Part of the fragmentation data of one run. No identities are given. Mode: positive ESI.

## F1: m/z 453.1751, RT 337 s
421.1499 (3), 453.1736 (100)

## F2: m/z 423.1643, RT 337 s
253.1206 (1), 335.1057 (2), 351.1597 (2), 361.1611 (2), 363.1501 (3), 379.1692 (2), 391.0977 (1), 391.1372 (3), 405.1505 (2), 405.1952 (2), 423.1593 (100)

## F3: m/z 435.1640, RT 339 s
143.1176 (1), 361.1272 (1), 373.1593 (2), 375.1481 (1), 391.1709 (2), 403.1381 (3), 417.1490 (2), 435.1618 (100)

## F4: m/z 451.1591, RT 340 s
78.8848 (23), 92.8888 (23), 239.2208 (38), 243.1656 (25), 333.2597 (24), 340.9353 (34), 354.1023 (24), 365.2091 (24), 387.1459 (36), 389.1532 (44), 407.1628 (90), 419.1304 (100), 419.1776 (49), 433.1419 (62)

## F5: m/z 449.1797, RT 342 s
157.0312 (6), 167.0158 (2), 199.0424 (2), 219.1126 (1), 342.2817 (1), 375.1483 (2), 387.1777 (2), 389.1254 (2), 389.1654 (2), 405.1485 (4), 405.1921 (1), 417.1578 (3), 431.1720 (3), 449.1855 (100)

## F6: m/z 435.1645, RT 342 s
131.1177 (3), 199.1810 (2), 335.0385 (2), 373.1630 (2), 391.1714 (2), 403.1419 (2), 435.1614 (100)

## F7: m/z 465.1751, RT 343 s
274.7354 (1), 308.7019 (1), 333.1320 (1), 345.1401 (1), 391.1374 (1), 403.1680 (1), 405.1115 (2), 421.1790 (2), 429.1473 (1), 433.1497 (4), 447.1588 (2), 447.2829 (4), 453.2999 (1), 465.1729 (100)

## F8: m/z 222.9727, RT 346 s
95.0598 (2), 96.0677 (21), 169.0643 (1), 179.0483 (1), 187.0540 (2), 189.0698 (1), 193.0643 (3), 195.0804 (1), 199.0540 (1), 203.0487 (5), 208.0873 (1), 211.0535 (2), 217.0642 (9), 222.9720 (100)

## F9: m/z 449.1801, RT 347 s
124.9520 (1), 129.0835 (1), 149.9874 (1), 313.8326 (1), 375.1496 (1), 387.1752 (2), 389.1644 (1), 405.1500 (2), 413.1674 (1), 416.1939 (2), 417.1554 (2), 417.2042 (1), 431.1657 (3), 449.1755 (100)

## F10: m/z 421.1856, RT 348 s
269.1156 (6), 301.1070 (7), 301.1437 (5), 315.1586 (6), 333.1348 (6), 343.1554 (7), 361.1273 (8), 361.1687 (7), 371.1444 (5), 377.1566 (9), 389.1190 (13), 389.1651 (13), 403.1814 (9), 421.1917 (100)

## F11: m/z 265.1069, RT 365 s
149.0956 (4), 177.0903 (6), 181.0493 (5), 191.0699 (5), 191.1057 (4), 205.0850 (17), 205.1211 (8), 223.0955 (49), 233.0798 (72), 237.0911 (5), 237.1278 (6), 247.1294 (4), 251.0898 (7), 265.1040 (100)

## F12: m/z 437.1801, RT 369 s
257.1172 (3), 299.1297 (3), 327.1236 (3), 345.1317 (4), 359.1480 (3), 363.1476 (3), 375.1767 (3), 377.1604 (4), 393.1487 (4), 401.1591 (3), 405.1171 (3), 405.1585 (4), 419.1684 (5), 437.1842 (100)

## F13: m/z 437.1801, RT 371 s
257.1169 (3), 285.1115 (2), 317.1382 (2), 327.1217 (3), 331.1545 (3), 345.1351 (3), 363.1449 (3), 375.1760 (3), 377.1608 (4), 393.1468 (3), 405.1080 (3), 405.1540 (5), 419.1732 (5), 437.1829 (100)

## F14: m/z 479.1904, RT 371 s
120.8537 (1), 183.0848 (1), 408.0342 (1), 417.1840 (2), 419.1280 (1), 419.1803 (1), 429.3114 (1), 435.1567 (2), 435.1964 (2), 447.1662 (4), 447.3188 (2), 454.4002 (1), 461.1731 (4), 479.1932 (100)

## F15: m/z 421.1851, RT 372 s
283.1320 (5), 301.1047 (5), 311.1261 (5), 325.1416 (6), 329.1021 (5), 329.1380 (6), 343.1535 (9), 361.1302 (7), 361.1617 (7), 377.1566 (7), 389.1163 (11), 389.1624 (9), 403.1744 (9), 421.1906 (100)

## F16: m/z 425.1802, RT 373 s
245.1160 (6), 259.1300 (7), 287.1277 (8), 297.1105 (8), 301.1051 (7), 315.1235 (12), 329.1360 (7), 333.1355 (9), 347.1509 (10), 365.1615 (7), 381.1487 (7), 393.1073 (7), 393.1560 (8), 425.1847 (100)

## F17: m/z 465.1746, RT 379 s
393.1724 (30), 403.1710 (33), 421.1424 (33), 421.1820 (39), 429.1468 (32), 433.1441 (100), 446.8025 (26), 447.1615 (46)

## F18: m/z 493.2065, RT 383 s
109.0647 (3), 156.1013 (7), 157.1044 (4), 167.0697 (3), 369.1665 (3), 383.1451 (3), 431.1621 (3), 431.2035 (3), 433.1475 (3), 449.1707 (8), 461.1288 (10), 461.1902 (8), 475.1970 (6), 493.2039 (100)

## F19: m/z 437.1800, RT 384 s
144.9873 (3), 153.0534 (2), 299.1265 (3), 317.1366 (2), 327.1203 (3), 345.1340 (3), 359.1468 (4), 363.1418 (2), 377.1659 (3), 393.1475 (4), 405.1062 (3), 405.1498 (5), 419.1623 (4), 437.1815 (100)

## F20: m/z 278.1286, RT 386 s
182.0146 (1), 190.0864 (1), 200.0811 (6), 204.1024 (1), 206.0152 (1), 218.0792 (1), 218.1162 (2), 230.0146 (1), 234.0098 (1), 246.0764 (1), 246.1115 (9), 258.0100 (1), 260.1277 (1), 278.1279 (100)

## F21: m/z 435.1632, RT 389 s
297.1102 (2), 315.1199 (2), 329.1726 (2), 343.1173 (2), 343.1463 (2), 357.1331 (2), 357.1691 (3), 361.1237 (2), 375.1435 (3), 391.1692 (3), 403.1339 (5), 403.1766 (2), 417.1932 (3), 435.1573 (100)

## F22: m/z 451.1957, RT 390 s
216.1752 (7), 259.0955 (6), 313.0802 (100), 327.0944 (16), 341.1378 (7), 345.1052 (28), 355.1535 (10), 359.1177 (8), 375.1396 (7), 387.1150 (26), 391.1386 (9), 407.1604 (14), 419.1254 (23), 433.1871 (11)

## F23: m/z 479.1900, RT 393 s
167.0710 (2), 215.1385 (5), 271.0958 (2), 327.1238 (2), 341.1389 (2), 345.1359 (2), 369.1353 (2), 403.1715 (2), 417.1878 (2), 419.1714 (2), 435.2013 (4), 447.1652 (6), 461.1720 (3), 479.1911 (100)

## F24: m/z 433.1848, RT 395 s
295.1332 (4), 309.1485 (4), 313.1438 (5), 323.1282 (4), 327.1593 (6), 341.1399 (5), 355.1548 (6), 359.1500 (4), 373.1278 (5), 373.1656 (8), 389.1970 (4), 401.1612 (8), 415.1712 (5), 433.1882 (100)

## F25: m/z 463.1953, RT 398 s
297.1475 (43), 325.1410 (63), 339.1566 (41), 353.1366 (54), 367.1524 (56), 371.1466 (52), 385.1624 (43), 403.1353 (45), 403.1746 (54), 419.1644 (50), 419.2099 (73), 431.1289 (66), 431.1729 (100), 445.1841 (71)

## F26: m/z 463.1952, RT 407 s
246.9606 (2), 311.1259 (2), 325.1419 (4), 343.1529 (2), 353.1353 (3), 367.1906 (2), 371.1488 (3), 385.1605 (3), 403.1360 (3), 403.1771 (3), 431.1178 (3), 431.1726 (4), 445.1793 (4), 463.2006 (100)

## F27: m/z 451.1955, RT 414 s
231.1015 (3), 257.1166 (3), 313.1406 (4), 331.1535 (3), 341.1371 (4), 359.1501 (4), 373.1639 (4), 377.1589 (3), 391.1331 (4), 391.1770 (6), 407.1665 (3), 419.1711 (6), 433.1821 (4), 451.2022 (100)

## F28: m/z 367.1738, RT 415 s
215.1065 (5), 229.1223 (5), 243.1008 (5), 247.0945 (6), 247.1313 (6), 257.1160 (7), 275.0880 (6), 275.1244 (7), 289.1426 (6), 307.1544 (5), 335.0813 (9), 335.1128 (5), 335.1479 (8), 367.1696 (100)

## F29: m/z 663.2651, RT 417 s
214.1586 (5), 229.1814 (5), 256.2034 (2), 342.2782 (1), 477.3453 (2), 491.3615 (100), 492.3688 (3), 619.2735 (45), 620.2822 (1), 663.2656 (15)

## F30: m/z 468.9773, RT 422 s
169.0126 (6), 174.0670 (12), 175.0746 (5), 176.0782 (1), 186.0153 (2), 300.9713 (1), 324.0617 (1), 326.9501 (1), 342.0719 (1), 468.9762 (100)

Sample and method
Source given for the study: environmental samples
MS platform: LTQ Orbitrap Elite
This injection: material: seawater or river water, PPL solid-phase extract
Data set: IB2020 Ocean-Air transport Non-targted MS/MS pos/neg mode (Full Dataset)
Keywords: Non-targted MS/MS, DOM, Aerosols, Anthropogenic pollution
